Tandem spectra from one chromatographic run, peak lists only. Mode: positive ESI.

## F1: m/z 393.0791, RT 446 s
131.0692 / 72 | 164.0705 / 77 | 187.0430 / 75 | 207.0974 / 65 | 215.0517 / 88 | 243.8655 / 68 | 245.0605 / 70 | 248.0795 / 84 | 260.9957 / 74 | 296.0577 / 70 | 328.1168 / 74 | 329.1703 / 72 | 337.8612 / 89 | 344.9952 / 93 | 351.0249 / 100 | 358.1531 / 84 | 391.1955 / 74 | 391.2427 / 68

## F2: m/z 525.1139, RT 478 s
107.9648 / 58 | 131.0031 / 67 | 169.0329 / 70 | 199.1300 / 80 | 228.0766 / 59 | 233.0539 / 56 | 249.0805 / 87 | 251.1264 / 64 | 300.0780 / 77 | 313.8545 / 56 | 371.1570 / 65 | 408.6716 / 63 | 418.4420 / 60 | 477.0548 / 62 | 498.9977 / 56 | 507.4763 / 59 | 522.1614 / 65 | 523.2262 / 100

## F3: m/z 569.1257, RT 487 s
177.1095 / 77 | 194.1235 / 100 | 244.8707 / 75 | 305.6791 / 75 | 364.0534 / 88 | 373.0514 / 75 | 379.0645 / 74 | 412.0587 / 72 | 450.2178 / 74 | 462.2312 / 71 | 485.1443 / 71 | 497.4033 / 68 | 499.2338 / 72 | 523.1447 / 88 | 546.1906 / 83 | 565.5983 / 82 | 567.2562 / 88 | 567.3004 / 74

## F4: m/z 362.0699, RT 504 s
137.0908 / 80 | 166.0909 / 92 | 168.9993 / 80 | 188.0679 / 82 | 203.0332 / 73 | 233.0814 / 92 | 235.0453 / 82 | 263.1215 / 85 | 263.2385 / 72 | 276.1581 / 72 | 285.1469 / 88 | 289.1299 / 78 | 301.1397 / 73 | 308.1371 / 82 | 310.7208 / 72 | 351.1891 / 100 | 359.1837 / 97 | 360.2101 / 100

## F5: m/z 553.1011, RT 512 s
175.0841 / 73 | 223.1083 / 59 | 224.1322 / 63 | 245.0542 / 63 | 265.0757 / 90 | 269.2331 / 62 | 282.1501 / 76 | 298.1091 / 75 | 331.1920 / 59 | 352.1967 / 67 | 381.1790 / 59 | 402.0997 / 75 | 461.0420 / 70 | 492.1259 / 59 | 516.1346 / 100 | 525.0716 / 71 | 525.3042 / 59 | 551.1878 / 63

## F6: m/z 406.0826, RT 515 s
79.0628 / 78 | 144.0745 / 100 | 166.0856 / 70 | 177.1122 / 81 | 180.0008 / 100 | 185.0857 / 70 | 188.1007 / 91 | 195.9105 / 83 | 199.1273 / 84 | 215.0430 / 78 | 225.1525 / 92 | 229.9621 / 70 | 232.1252 / 92 | 258.1483 / 83 | 341.1063 / 98 | 381.7117 / 72 | 395.2217 / 72 | 403.7259 / 97

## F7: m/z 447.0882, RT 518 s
195.0617 / 18 | 208.1239 / 24 | 215.1596 / 19 | 220.0243 / 18 | 223.1231 / 20 | 235.1062 / 20 | 245.0650 / 43 | 388.2250 / 21 | 392.6611 / 20 | 402.1645 / 37 | 405.1024 / 21 | 417.1868 / 22 | 427.6647 / 21 | 431.8525 / 18 | 432.2131 / 100 | 433.2197 / 59 | 435.1303 / 20 | 445.1765 / 23

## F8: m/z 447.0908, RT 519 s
168.0800 / 15 | 169.0889 / 17 | 173.8432 / 10 | 182.1029 / 10 | 184.0877 / 11 | 209.1186 / 9 | 212.1283 / 9 | 245.0691 / 19 | 373.2097 / 11 | 402.1690 / 52 | 403.1744 / 9 | 403.2087 / 17 | 417.1872 / 16 | 418.1979 / 11 | 431.2158 / 11 | 432.2143 / 100 | 433.2163 / 34 | 434.2229 / 12

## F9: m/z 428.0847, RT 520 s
107.0526 / 68 | 133.0869 / 69 | 166.0881 / 71 | 193.0516 / 69 | 200.0916 / 66 | 211.0716 / 71 | 213.0628 / 66 | 245.0710 / 100 | 256.1183 / 73 | 299.0789 / 73 | 308.1312 / 78 | 310.9171 / 73 | 387.2687 / 68 | 396.2304 / 71 | 416.2155 / 90 | 417.2346 / 65 | 425.2231 / 73 | 425.7488 / 69

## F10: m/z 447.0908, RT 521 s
168.0836 / 14 | 173.0724 / 9 | 178.1125 / 8 | 200.1298 / 16 | 201.1375 / 8 | 225.1941 / 9 | 245.0650 / 17 | 271.1141 / 8 | 373.8933 / 9 | 388.2239 / 16 | 402.1727 / 45 | 403.1714 / 19 | 417.1924 / 33 | 418.1917 / 16 | 425.9090 / 9 | 432.2148 / 100 | 433.2191 / 29 | 445.2209 / 10

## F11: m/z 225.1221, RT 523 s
93.8561 / 6 | 109.0780 / 6 | 122.0868 / 6 | 124.0962 / 6 | 149.1041 / 6 | 152.0813 / 6 | 158.0365 / 6 | 171.1221 / 5 | 181.9525 / 10 | 205.1693 / 9 | 206.1788 / 6 | 206.9368 / 7 | 207.0943 / 6 | 207.1859 / 100 | 208.1896 / 13 | 213.0452 / 7 | 223.1327 / 9 | 223.1805 / 9

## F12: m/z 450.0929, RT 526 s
137.0558 / 63 | 144.0729 / 60 | 174.0743 / 51 | 188.1006 / 51 | 213.0629 / 49 | 230.0828 / 54 | 245.0792 / 50 | 246.0679 / 57 | 252.1556 / 52 | 253.1004 / 52 | 265.1405 / 51 | 288.9335 / 66 | 400.1824 / 55 | 420.2312 / 52 | 439.2452 / 100 | 440.2619 / 92 | 447.2233 / 68 | 447.7336 / 86

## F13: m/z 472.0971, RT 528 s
110.0302 / 53 | 146.0939 / 64 | 155.1501 / 51 | 171.0833 / 56 | 177.1073 / 49 | 210.1117 / 63 | 265.1406 / 51 | 267.8764 / 55 | 298.1676 / 60 | 353.2659 / 52 | 452.3782 / 52 | 461.2726 / 53 | 461.7775 / 56 | 461.8246 / 72 | 469.2688 / 63 | 469.3011 / 52 | 469.7605 / 100 | 470.1952 / 99

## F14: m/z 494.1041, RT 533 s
108.0269 / 47 | 177.1392 / 49 | 178.1419 / 68 | 185.1291 / 53 | 189.1012 / 60 | 203.7742 / 48 | 232.1283 / 55 | 253.0795 / 47 | 265.1602 / 52 | 271.8719 / 47 | 279.0598 / 48 | 279.0897 / 49 | 387.1517 / 48 | 439.7555 / 57 | 473.4019 / 52 | 483.2768 / 68 | 483.7731 / 100 | 491.7948 / 49

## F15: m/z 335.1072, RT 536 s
102.9514 / 19 | 168.1025 / 19 | 174.0848 / 30 | 179.1073 / 24 | 197.1129 / 23 | 204.1207 / 20 | 212.0501 / 20 | 215.1684 / 20 | 222.1224 / 20 | 232.1887 / 21 | 272.9096 / 22 | 310.0964 / 21 | 315.1180 / 19 | 332.2249 / 28 | 333.1659 / 51 | 333.2025 / 100 | 333.2839 / 20 | 335.1030 / 32

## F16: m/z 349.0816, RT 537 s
116.9219 / 16 | 173.1616 / 20 | 190.0628 / 16 | 223.1112 / 18 | 231.1405 / 15 | 240.1161 / 18 | 249.0898 / 16 | 255.7394 / 18 | 272.9852 / 16 | 275.0840 / 17 | 291.1507 / 23 | 303.1022 / 16 | 331.1865 / 19 | 333.2451 / 17 | 333.2899 / 20 | 340.2134 / 16 | 347.1836 / 100 | 347.2673 / 18

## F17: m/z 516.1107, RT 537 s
159.0816 / 48 | 177.1125 / 55 | 179.0060 / 49 | 188.1060 / 50 | 210.1176 / 49 | 221.1386 / 63 | 231.1194 / 54 | 279.1226 / 48 | 285.0593 / 48 | 308.0984 / 56 | 309.1928 / 100 | 339.1533 / 55 | 397.2255 / 53 | 438.1954 / 57 | 480.2725 / 61 | 513.2808 / 99 | 513.8265 / 52 | 514.1875 / 60

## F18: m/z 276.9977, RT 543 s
110.9821 / 34 | 119.0514 / 33 | 137.0674 / 33 | 168.9216 / 53 | 181.9660 / 39 | 191.0464 / 37 | 195.1006 / 33 | 195.9021 / 46 | 215.0479 / 43 | 217.0652 / 78 | 219.1374 / 35 | 227.1277 / 33 | 247.0770 / 59 | 247.2306 / 38 | 259.1341 / 43 | 275.0747 / 100 | 275.1444 / 45 | 275.2194 / 44

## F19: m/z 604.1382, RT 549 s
91.0545 / 64 | 175.0972 / 61 | 232.1371 / 81 | 292.9733 / 62 | 317.1668 / 61 | 329.2063 / 69 | 352.9963 / 65 | 435.2382 / 64 | 505.2098 / 60 | 521.5019 / 79 | 533.2482 / 60 | 546.1294 / 61 | 548.6252 / 60 | 558.2282 / 64 | 567.1558 / 62 | 593.3398 / 60 | 593.8446 / 60 | 601.8340 / 100

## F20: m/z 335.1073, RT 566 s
96.0652 / 10 | 96.9940 / 10 | 146.1010 / 10 | 160.0798 / 10 | 238.0788 / 9 | 248.9861 / 9 | 278.1426 / 10 | 283.7805 / 10 | 295.9994 / 10 | 297.1201 / 13 | 311.0048 / 11 | 311.1066 / 9 | 316.9046 / 9 | 317.2957 / 14 | 328.1239 / 9 | 333.1662 / 13 | 333.2013 / 100 | 333.2948 / 9

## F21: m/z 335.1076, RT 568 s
95.0689 / 15 | 148.0608 / 8 | 179.1135 / 8 | 200.1111 / 10 | 215.0485 / 8 | 217.0759 / 8 | 221.0793 / 9 | 235.9704 / 8 | 241.7811 / 9 | 251.7541 / 10 | 273.1923 / 9 | 287.9631 / 10 | 293.1503 / 9 | 312.8465 / 9 | 317.2870 / 14 | 319.1618 / 13 | 333.2024 / 100 | 333.2521 / 13

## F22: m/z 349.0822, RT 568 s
135.1146 / 27 | 193.1316 / 29 | 196.0273 / 29 | 211.0801 / 25 | 236.0775 / 36 | 252.1300 / 26 | 263.1673 / 25 | 265.0884 / 32 | 291.1153 / 30 | 291.1500 / 26 | 294.0984 / 33 | 299.0890 / 30 | 328.3508 / 27 | 329.2665 / 30 | 331.2759 / 28 | 340.2682 / 27 | 347.1800 / 100 | 347.2726 / 44

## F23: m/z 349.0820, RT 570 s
47.9380 / 20 | 99.9186 / 22 | 164.0525 / 26 | 172.9704 / 18 | 179.0379 / 21 | 195.1116 / 23 | 201.0668 / 23 | 233.0233 / 21 | 244.7737 / 19 | 263.2607 / 18 | 291.2519 / 19 | 307.0894 / 21 | 308.0039 / 21 | 312.1323 / 24 | 331.2351 / 19 | 343.6616 / 22 | 347.1812 / 100 | 347.2717 / 23

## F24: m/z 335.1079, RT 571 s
135.0800 / 8 | 145.9687 / 7 | 146.1058 / 7 | 148.9171 / 8 | 161.0179 / 8 | 166.1240 / 7 | 202.0700 / 8 | 205.1770 / 7 | 263.0962 / 7 | 281.3115 / 7 | 286.2602 / 8 | 288.1221 / 7 | 317.2874 / 9 | 319.3121 / 16 | 325.1491 / 8 | 326.8777 / 7 | 333.2033 / 100 | 333.2892 / 9

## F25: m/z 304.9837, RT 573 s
103.0449 / 16 | 121.0708 / 17 | 141.0904 / 18 | 185.0406 / 25 | 215.0519 / 66 | 216.0581 / 16 | 245.0641 / 85 | 247.7410 / 20 | 263.1641 / 17 | 267.2068 / 17 | 270.2137 / 17 | 271.1633 / 28 | 275.0720 / 100 | 276.0734 / 20 | 277.0899 / 67 | 281.0713 / 16 | 294.2011 / 18 | 303.2305 / 16

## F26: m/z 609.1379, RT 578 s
117.0941 / 58 | 133.0841 / 56 | 165.1275 / 56 | 210.1125 / 100 | 212.1369 / 59 | 243.1573 / 57 | 271.1565 / 60 | 272.8239 / 62 | 284.1358 / 62 | 335.2170 / 66 | 347.1719 / 62 | 402.1113 / 56 | 430.7527 / 60 | 547.2878 / 59 | 586.6444 / 60 | 594.3633 / 62 | 606.6292 / 68 | 607.3265 / 68

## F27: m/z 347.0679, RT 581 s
63.0936 / 54 | 82.0763 / 58 | 111.0826 / 81 | 135.9418 / 62 | 172.0972 / 80 | 201.1655 / 58 | 231.1502 / 58 | 239.2469 / 59 | 260.2339 / 56 | 279.2255 / 100 | 281.2245 / 59 | 289.2817 / 61 | 321.9483 / 63 | 327.0321 / 53 | 329.0724 / 60 | 338.6876 / 56 | 345.1897 / 84 | 345.2451 / 54

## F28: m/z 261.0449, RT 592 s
112.9998 / 64 | 122.0671 / 70 | 137.0534 / 70 | 146.0697 / 64 | 158.9938 / 64 | 159.0666 / 63 | 159.1193 / 70 | 164.0960 / 66 | 175.0810 / 63 | 178.1205 / 71 | 183.1385 / 67 | 196.0860 / 69 | 200.0888 / 63 | 203.0331 / 70 | 214.9466 / 71 | 221.0990 / 100 | 251.1799 / 69 | 259.1346 / 63

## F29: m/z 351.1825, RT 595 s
95.0586 / 14 | 121.9571 / 10 | 133.0269 / 10 | 151.0795 / 9 | 185.0450 / 9 | 193.0882 / 9 | 262.2737 / 10 | 263.1641 / 10 | 293.1812 / 9 | 307.1490 / 11 | 309.1019 / 10 | 331.1145 / 10 | 333.2916 / 29 | 335.2428 / 12 | 335.3065 / 14 | 349.1182 / 14 | 349.1969 / 100 | 349.2875 / 22

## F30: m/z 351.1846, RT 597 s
113.9008 / 7 | 120.1571 / 8 | 168.0302 / 8 | 183.0064 / 6 | 193.1594 / 7 | 195.1895 / 7 | 199.1523 / 8 | 234.0210 / 7 | 251.0474 / 7 | 304.2502 / 7 | 316.2530 / 7 | 333.2845 / 28 | 335.2971 / 9 | 336.2602 / 8 | 348.1890 / 9 | 348.7537 / 8 | 349.1969 / 100 | 349.2852 / 21

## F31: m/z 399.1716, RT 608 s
156.1507 / 6 | 169.0483 / 9 | 207.1861 / 9 | 214.1157 / 6 | 241.1565 / 6 | 291.1978 / 6 | 311.2436 / 7 | 313.1439 / 10 | 321.3255 / 12 | 322.3237 / 7 | 337.7290 / 6 | 379.3116 / 40 | 380.3189 / 16 | 381.2939 / 32 | 381.4043 / 7 | 382.2913 / 23 | 397.2063 / 11 | 397.3243 / 100

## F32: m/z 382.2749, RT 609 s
147.0914 / 50 | 152.0765 / 48 | 173.9220 / 49 | 174.0927 / 46 | 225.1971 / 70 | 231.1859 / 45 | 251.2020 / 45 | 259.2045 / 65 | 269.1351 / 46 | 286.2535 / 50 | 337.1623 / 47 | 344.3027 / 42 | 346.3309 / 42 | 361.3230 / 47 | 362.3044 / 45 | 363.2246 / 47 | 365.2513 / 49 | 379.3332 / 100

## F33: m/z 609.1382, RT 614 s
124.0799 / 54 | 133.0869 / 38 | 155.0987 / 56 | 177.1140 / 99 | 199.1241 / 39 | 207.1176 / 40 | 221.1345 / 69 | 227.8694 / 39 | 243.1392 / 44 | 254.1392 / 100 | 265.1680 / 66 | 280.1647 / 38 | 329.1598 / 40 | 345.0399 / 38 | 373.1953 / 50 | 525.2864 / 41 | 607.3303 / 37 | 607.4297 / 53

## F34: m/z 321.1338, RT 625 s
109.0780 / 11 | 151.1109 / 13 | 155.1376 / 11 | 156.0462 / 12 | 169.0456 / 14 | 188.0541 / 11 | 191.0876 / 11 | 193.1372 / 11 | 217.1610 / 11 | 220.9817 / 11 | 240.2733 / 11 | 244.0985 / 11 | 264.2304 / 12 | 293.1879 / 11 | 305.1832 / 18 | 305.2242 / 17 | 306.6885 / 11 | 319.2224 / 100

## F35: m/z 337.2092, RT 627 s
60.9697 / 3 | 82.9352 / 3 | 135.0838 / 3 | 147.0890 / 3 | 149.0604 / 3 | 172.9418 / 3 | 183.1115 / 4 | 185.0341 / 3 | 210.0810 / 3 | 232.1615 / 3 | 258.1003 / 3 | 317.2874 / 8 | 318.2993 / 4 | 319.2226 / 3 | 319.3105 / 8 | 320.3134 / 7 | 335.2203 / 100 | 335.3045 / 69

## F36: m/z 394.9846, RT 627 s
150.0318 / 17 | 235.1066 / 17 | 275.0766 / 28 | 305.0894 / 25 | 317.2986 / 36 | 321.3259 / 17 | 334.1328 / 21 | 335.1051 / 18 | 361.3044 / 25 | 365.1053 / 49 | 376.2760 / 21 | 378.2906 / 19 | 379.3135 / 100 | 380.3181 / 39 | 392.2832 / 29 | 393.2093 / 25 | 393.2824 / 18 | 393.3080 / 46

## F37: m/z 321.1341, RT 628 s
127.0807 / 17 | 159.0995 / 17 | 173.1357 / 18 | 175.1218 / 17 | 177.9986 / 15 | 225.0929 / 18 | 233.1606 / 15 | 262.2161 / 17 | 263.2096 / 16 | 277.1448 / 18 | 280.0482 / 16 | 282.7492 / 19 | 293.0896 / 16 | 303.2786 / 16 | 305.2807 / 16 | 318.7431 / 17 | 319.1494 / 16 | 319.2234 / 100

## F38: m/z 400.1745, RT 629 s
102.9516 / 6 | 147.0190 / 6 | 169.0434 / 6 | 170.0515 / 6 | 213.0718 / 6 | 313.1521 / 6 | 321.3244 / 10 | 329.6656 / 6 | 363.2933 / 7 | 377.3191 / 6 | 379.3110 / 33 | 380.3189 / 21 | 381.2935 / 100 | 382.2989 / 33 | 384.2994 / 9 | 397.2851 / 18 | 397.3251 / 75 | 398.3275 / 48

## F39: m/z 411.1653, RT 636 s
173.1328 / 28 | 180.0273 / 27 | 195.1339 / 26 | 203.0614 / 28 | 207.1029 / 26 | 312.0972 / 29 | 319.3077 / 32 | 344.6734 / 28 | 353.9878 / 30 | 391.3002 / 29 | 392.2863 / 37 | 395.2686 / 71 | 395.3080 / 100 | 396.3117 / 31 | 403.9174 / 27 | 409.1623 / 35 | 409.2887 / 53 | 409.3290 / 27

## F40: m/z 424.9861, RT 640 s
178.0513 / 64 | 190.1313 / 71 | 216.0509 / 73 | 226.0999 / 67 | 245.0646 / 71 | 272.1604 / 66 | 275.0719 / 75 | 302.0773 / 69 | 321.2453 / 67 | 333.1432 / 67 | 339.8903 / 71 | 365.1089 / 100 | 407.3446 / 73 | 409.2859 / 89 | 411.2180 / 69 | 422.3646 / 88 | 423.2503 / 70 | 423.3260 / 77

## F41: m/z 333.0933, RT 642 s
103.0767 / 43 | 137.1094 / 42 | 149.1042 / 55 | 155.0881 / 39 | 177.0013 / 40 | 187.1193 / 43 | 202.1295 / 39 | 218.8362 / 40 | 238.0083 / 48 | 238.1373 / 40 | 247.2197 / 40 | 265.1859 / 39 | 287.1068 / 47 | 309.1125 / 44 | 317.2972 / 79 | 331.1160 / 40 | 331.1843 / 57 | 331.2735 / 100

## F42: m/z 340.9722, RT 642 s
60.0702 / 22 | 125.1094 / 20 | 149.1091 / 20 | 158.0642 / 20 | 165.0521 / 100 | 165.1393 / 21 | 239.0780 / 20 | 269.0573 / 24 | 320.3139 / 37 | 329.2101 / 21 | 330.7430 / 21 | 338.2383 / 51 | 338.3243 / 50 | 339.1698 / 25 | 339.2414 / 37 | 339.2507 / 52 | 339.2833 / 58 | 339.3310 / 22

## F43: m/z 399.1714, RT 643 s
167.0643 / 3 | 319.3102 / 5 | 321.3242 / 3 | 363.2806 / 6 | 379.3120 / 33 | 380.3164 / 22 | 381.2942 / 53 | 382.2969 / 10 | 383.2894 / 6 | 384.3040 / 3 | 396.2858 / 4 | 397.2098 / 3 | 397.3243 / 100 | 399.1720 / 5

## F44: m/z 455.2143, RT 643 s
145.0757 / 13 | 205.0974 / 13 | 301.2654 / 13 | 319.3105 / 23 | 321.2280 / 15 | 329.2516 / 19 | 330.2465 / 15 | 335.3197 / 17 | 380.2981 / 13 | 381.2911 / 15 | 417.3261 / 18 | 419.3449 / 21 | 435.3334 / 61 | 436.3421 / 18 | 437.3544 / 54 | 438.3647 / 40 | 453.3014 / 20 | 453.3499 / 100

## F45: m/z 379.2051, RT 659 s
122.9659 / 25 | 148.0367 / 27 | 167.0848 / 28 | 193.1192 / 27 | 205.1707 / 40 | 219.1513 / 25 | 221.1585 / 34 | 231.0468 / 31 | 242.0754 / 32 | 259.1937 / 27 | 300.7851 / 25 | 307.2186 / 39 | 325.2304 / 40 | 340.3976 / 30 | 343.3113 / 43 | 361.3187 / 67 | 376.3044 / 33 | 377.3173 / 100

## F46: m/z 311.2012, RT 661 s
95.0457 / 18 | 131.0828 / 15 | 141.0856 / 20 | 151.1095 / 17 | 157.1097 / 15 | 207.1381 / 36 | 257.1451 / 16 | 263.0575 / 16 | 275.2005 / 36 | 291.1536 / 19 | 291.2762 / 24 | 293.2084 / 19 | 308.7486 / 22 | 309.1270 / 16 | 309.1614 / 22 | 309.2044 / 81 | 309.2889 / 100 | 311.2036 / 18

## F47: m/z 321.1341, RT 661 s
102.8930 / 7 | 111.0452 / 6 | 155.1007 / 6 | 162.1339 / 6 | 163.0856 / 8 | 167.0542 / 7 | 184.1015 / 6 | 193.0464 / 6 | 273.2357 / 6 | 299.1482 / 6 | 303.2737 / 10 | 305.1818 / 9 | 305.2509 / 8 | 310.1670 / 6 | 319.1872 / 18 | 319.2240 / 100 | 319.2714 / 14 | 319.3105 / 17

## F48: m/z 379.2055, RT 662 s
141.0149 / 29 | 146.0964 / 28 | 179.0836 / 31 | 187.1413 / 29 | 191.1550 / 42 | 193.1321 / 28 | 207.1391 / 30 | 219.1852 / 38 | 223.8971 / 30 | 229.1693 / 35 | 260.2201 / 28 | 295.0966 / 29 | 343.3070 / 59 | 359.3019 / 37 | 361.3242 / 71 | 362.3319 / 33 | 377.2765 / 43 | 377.3138 / 100

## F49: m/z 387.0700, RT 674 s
183.1978 / 51 | 185.1533 / 82 | 189.0463 / 50 | 197.1074 / 52 | 233.0827 / 47 | 249.1338 / 48 | 249.1935 / 50 | 284.1495 / 57 | 321.2360 / 47 | 327.1748 / 70 | 357.1883 / 73 | 367.3109 / 48 | 377.9916 / 50 | 379.2425 / 48 | 384.3168 / 60 | 385.2300 / 100 | 385.2978 / 54 | 385.4146 / 48

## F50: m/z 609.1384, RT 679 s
133.0863 / 100 | 155.0942 / 89 | 177.1107 / 80 | 232.1350 / 69 | 321.2383 / 75 | 607.3160 / 57 | 607.3829 / 89

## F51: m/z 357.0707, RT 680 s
159.0237 / 49 | 159.0942 / 45 | 190.1068 / 46 | 215.1421 / 55 | 229.1689 / 46 | 243.0735 / 45 | 270.7145 / 48 | 312.1783 / 53 | 314.7365 / 50 | 327.1784 / 62 | 341.2183 / 62 | 348.7501 / 47 | 354.3161 / 62 | 354.3739 / 88 | 354.4120 / 46 | 355.2137 / 58 | 355.2858 / 100 | 355.3742 / 62

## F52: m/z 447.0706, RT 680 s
153.1313 / 57 | 181.0757 / 67 | 207.1976 / 67 | 263.2003 / 54 | 263.9104 / 56 | 273.1946 / 55 | 295.3026 / 56 | 334.1905 / 60 | 355.3036 / 56 | 385.8701 / 57 | 393.2968 / 77 | 404.0536 / 73 | 409.2873 / 77 | 418.3157 / 58 | 430.3649 / 57 | 436.7760 / 57 | 445.2815 / 97 | 445.3372 / 100

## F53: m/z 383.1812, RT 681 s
107.0592 / 33 | 113.0548 / 29 | 133.0673 / 31 | 153.1066 / 28 | 192.0987 / 34 | 256.1502 / 29 | 261.0116 / 30 | 320.1045 / 28 | 322.1486 / 28 | 323.2485 / 40 | 353.2170 / 30 | 356.1219 / 33 | 363.3006 / 30 | 365.2933 / 60 | 380.3357 / 51 | 381.2372 / 40 | 381.2928 / 86 | 381.3355 / 100

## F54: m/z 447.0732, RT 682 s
79.1034 / 70 | 124.9713 / 71 | 181.0971 / 61 | 183.0792 / 63 | 185.1532 / 69 | 194.0844 / 67 | 204.0553 / 61 | 264.7225 / 69 | 295.1815 / 71 | 313.1576 / 72 | 316.6602 / 64 | 325.2065 / 65 | 342.1978 / 73 | 345.1281 / 72 | 433.3178 / 73 | 445.2540 / 100 | 445.2889 / 94 | 445.3344 / 78

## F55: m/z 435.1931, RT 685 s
131.0921 / 16 | 185.0694 / 15 | 209.1131 / 19 | 219.0956 / 15 | 277.1281 / 16 | 297.0931 / 14 | 319.2997 / 14 | 321.3237 / 29 | 337.1835 / 15 | 364.1180 / 16 | 381.2877 / 40 | 382.2905 / 20 | 383.3076 / 42 | 419.3445 / 23 | 421.3601 / 100 | 433.2038 / 14 | 433.2538 / 24 | 433.2960 / 18

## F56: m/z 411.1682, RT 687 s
137.1817 / 19 | 192.0492 / 18 | 247.1744 / 27 | 293.2121 / 21 | 317.2946 / 27 | 340.1990 / 18 | 375.2961 / 18 | 390.3498 / 20 | 392.9099 / 18 | 393.2883 / 40 | 393.3328 / 24 | 395.3067 / 100 | 396.2664 / 20 | 408.8931 / 19 | 409.2904 / 20 | 409.3064 / 21 | 409.3210 / 35 | 409.3662 / 21

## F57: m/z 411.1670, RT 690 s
146.0914 / 19 | 197.1484 / 19 | 245.1041 / 23 | 255.1034 / 24 | 319.3089 / 25 | 324.2778 / 21 | 355.2812 / 32 | 376.7467 / 20 | 377.2935 / 38 | 391.3129 / 29 | 393.1584 / 24 | 393.2961 / 27 | 394.3061 / 26 | 394.3148 / 20 | 395.3051 / 100 | 408.3359 / 21 | 409.3267 / 37 | 409.3608 / 62

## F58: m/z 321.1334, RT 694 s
137.0371 / 3 | 251.1011 / 3 | 286.2065 / 3 | 305.2556 / 3 | 305.2914 / 4 | 307.8890 / 3 | 319.2229 / 100 | 319.3084 / 21

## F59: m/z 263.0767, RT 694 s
121.1037 / 12 | 124.0941 / 9 | 133.0705 / 15 | 133.0981 / 12 | 135.9373 / 9 | 141.1093 / 9 | 145.1020 / 11 | 148.9924 / 9 | 177.1222 / 26 | 186.1105 / 11 | 207.0344 / 11 | 207.1776 / 10 | 220.1956 / 11 | 228.9792 / 9 | 229.2051 / 12 | 257.1770 / 15 | 260.9700 / 11 | 261.1302 / 100

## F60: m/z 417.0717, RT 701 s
133.9214 / 25 | 156.0986 / 27 | 185.1464 / 25 | 186.1323 / 25 | 267.1147 / 34 | 287.2209 / 27 | 317.1955 / 28 | 327.1834 / 25 | 330.2474 / 34 | 351.2898 / 26 | 379.2714 / 36 | 380.3247 / 34 | 396.3084 / 28 | 397.3017 / 31 | 398.3635 / 32 | 414.3135 / 47 | 415.3065 / 62 | 415.3647 / 100

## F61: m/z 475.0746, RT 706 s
125.1057 / 23 | 146.0919 / 14 | 147.8965 / 15 | 177.1334 / 13 | 234.1279 / 14 | 319.3069 / 27 | 321.3262 / 79 | 328.1351 / 14 | 381.2976 / 27 | 403.3382 / 13 | 419.3370 / 19 | 421.1916 / 14 | 421.3559 / 57 | 459.4110 / 19 | 461.4236 / 100 | 472.3484 / 14 | 473.3203 / 26 | 473.3682 / 19

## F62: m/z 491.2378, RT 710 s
165.9881 / 31 | 173.1302 / 30 | 317.2165 / 34 | 319.3115 / 61 | 333.2882 / 45 | 335.3058 / 74 | 348.2596 / 37 | 382.1354 / 29 | 435.3362 / 46 | 438.3580 / 36 | 459.4208 / 36 | 472.3909 / 31 | 473.3874 / 88 | 474.3952 / 30 | 475.4060 / 100 | 477.4225 / 47 | 486.2930 / 30 | 489.3816 / 58

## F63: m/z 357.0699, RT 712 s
114.9867 / 37 | 131.0691 / 36 | 143.1141 / 48 | 193.1221 / 36 | 200.1142 / 41 | 241.1010 / 36 | 273.2649 / 35 | 285.2005 / 36 | 297.1765 / 47 | 317.2910 / 51 | 323.2372 / 47 | 324.2080 / 49 | 327.1753 / 67 | 349.2707 / 36 | 354.3157 / 69 | 354.4053 / 100 | 355.2882 / 56 | 355.4048 / 59

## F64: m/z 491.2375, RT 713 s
200.1170 / 17 | 225.1396 / 19 | 227.1277 / 16 | 296.3043 / 17 | 319.3110 / 28 | 333.2898 / 20 | 335.3002 / 32 | 410.0447 / 17 | 426.8461 / 17 | 457.4011 / 16 | 459.4186 / 23 | 473.3893 / 33 | 475.4052 / 100 | 476.4097 / 52 | 477.4222 / 42 | 487.3162 / 17 | 489.2601 / 17 | 489.3802 / 31

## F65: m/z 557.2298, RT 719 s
174.9732 / 48 | 221.1448 / 47 | 313.1628 / 52 | 315.7827 / 53 | 319.2351 / 48 | 322.3311 / 60 | 334.2052 / 47 | 461.4355 / 66 | 499.3447 / 100 | 501.3557 / 47 | 509.0020 / 48 | 523.4814 / 47 | 539.4085 / 93 | 540.4100 / 66 | 554.3120 / 47 | 555.3209 / 52 | 555.3962 / 72 | 555.4390 / 53

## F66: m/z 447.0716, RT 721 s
99.8968 / 61 | 177.0675 / 53 | 197.0850 / 56 | 232.0644 / 58 | 291.1978 / 82 | 291.2793 / 59 | 295.3184 / 65 | 313.1602 / 59 | 327.2305 / 67 | 352.2153 / 53 | 357.1857 / 76 | 390.7665 / 62 | 393.3005 / 63 | 426.4145 / 63 | 444.3691 / 61 | 445.2564 / 100 | 445.3105 / 73 | 445.3265 / 93

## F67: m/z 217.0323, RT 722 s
95.0846 / 54 | 107.0877 / 58 | 125.0048 / 57 | 131.0669 / 53 | 137.0675 / 45 | 140.9982 / 42 | 157.1373 / 49 | 165.1149 / 47 | 168.0802 / 100 | 175.0895 / 48 | 178.0940 / 47 | 184.1014 / 42 | 196.1307 / 54 | 199.0739 / 46 | 200.1327 / 55 | 213.1472 / 41 | 215.0401 / 49 | 215.1516 / 68

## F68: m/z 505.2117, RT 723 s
177.0252 / 35 | 227.1597 / 52 | 319.3058 / 43 | 321.2350 / 45 | 327.1794 / 74 | 333.2846 / 56 | 349.3028 / 38 | 382.2836 / 36 | 395.3082 / 35 | 471.3637 / 45 | 471.3916 / 41 | 488.3601 / 43 | 489.3853 / 100 | 490.3786 / 36 | 491.4062 / 51 | 503.2075 / 53 | 503.3192 / 35 | 503.4099 / 44

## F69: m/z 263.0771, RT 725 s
103.0888 / 7 | 139.1139 / 8 | 161.0988 / 8 | 170.0853 / 8 | 171.8573 / 8 | 177.1269 / 29 | 178.1418 / 8 | 178.8304 / 8 | 202.0361 / 9 | 211.1208 / 8 | 221.0233 / 8 | 229.0515 / 7 | 245.2287 / 8 | 254.1157 / 8 | 255.0621 / 8 | 260.8735 / 8 | 261.1315 / 100 | 263.0769 / 7

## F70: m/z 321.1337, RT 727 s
303.2299 / 5 | 319.2246 / 100 | 319.3117 / 27

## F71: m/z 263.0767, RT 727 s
105.0726 / 10 | 107.0732 / 11 | 131.0418 / 8 | 149.0613 / 9 | 149.1358 / 10 | 151.0719 / 11 | 161.0909 / 9 | 162.0982 / 8 | 163.0905 / 12 | 168.0948 / 8 | 177.1218 / 9 | 177.1390 / 20 | 178.1311 / 10 | 203.1012 / 8 | 219.1337 / 11 | 220.2547 / 9 | 221.1450 / 8 | 261.1309 / 100

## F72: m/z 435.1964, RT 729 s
185.0711 / 9 | 187.0910 / 13 | 317.2921 / 10 | 321.3274 / 12 | 331.2996 / 14 | 357.9196 / 8 | 379.2747 / 13 | 379.3101 / 17 | 381.2914 / 21 | 381.3282 / 15 | 382.2949 / 16 | 383.3088 / 78 | 419.3422 / 20 | 420.3494 / 10 | 421.3613 / 100 | 432.2125 / 7 | 432.2931 / 7 | 433.3320 / 8

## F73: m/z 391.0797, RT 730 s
131.0851 / 45 | 151.0181 / 32 | 231.0922 / 41 | 234.0607 / 32 | 293.2029 / 36 | 309.0110 / 32 | 321.2368 / 33 | 332.1444 / 34 | 332.2948 / 33 | 333.2860 / 100 | 334.0304 / 32 | 345.1757 / 34 | 375.3018 / 46 | 388.1868 / 50 | 388.3547 / 40 | 389.1762 / 44 | 389.3009 / 47 | 389.3507 / 65

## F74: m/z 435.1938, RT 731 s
187.0892 / 11 | 317.2996 / 11 | 319.3112 / 26 | 321.3252 / 25 | 381.2938 / 71 | 382.2978 / 12 | 383.3065 / 73 | 396.3088 / 9 | 414.3643 / 9 | 417.3268 / 10 | 419.3427 / 34 | 420.3524 / 24 | 421.3596 / 100 | 433.2018 / 16 | 433.2581 / 13 | 433.2891 / 13 | 433.3383 / 9 | 433.3845 / 9

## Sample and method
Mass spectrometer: maXis
Study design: Microbial isolates (bacteria, fungi, cyanobacteria) were cultured from a Peltigera hymenina lichen on different agar media and extracted for LC-MS/MS. The data were co-networked with lichen scrape spectra to assign molecules to producer microbes.
Run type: blank
Data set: Lichen isolates
MassIVE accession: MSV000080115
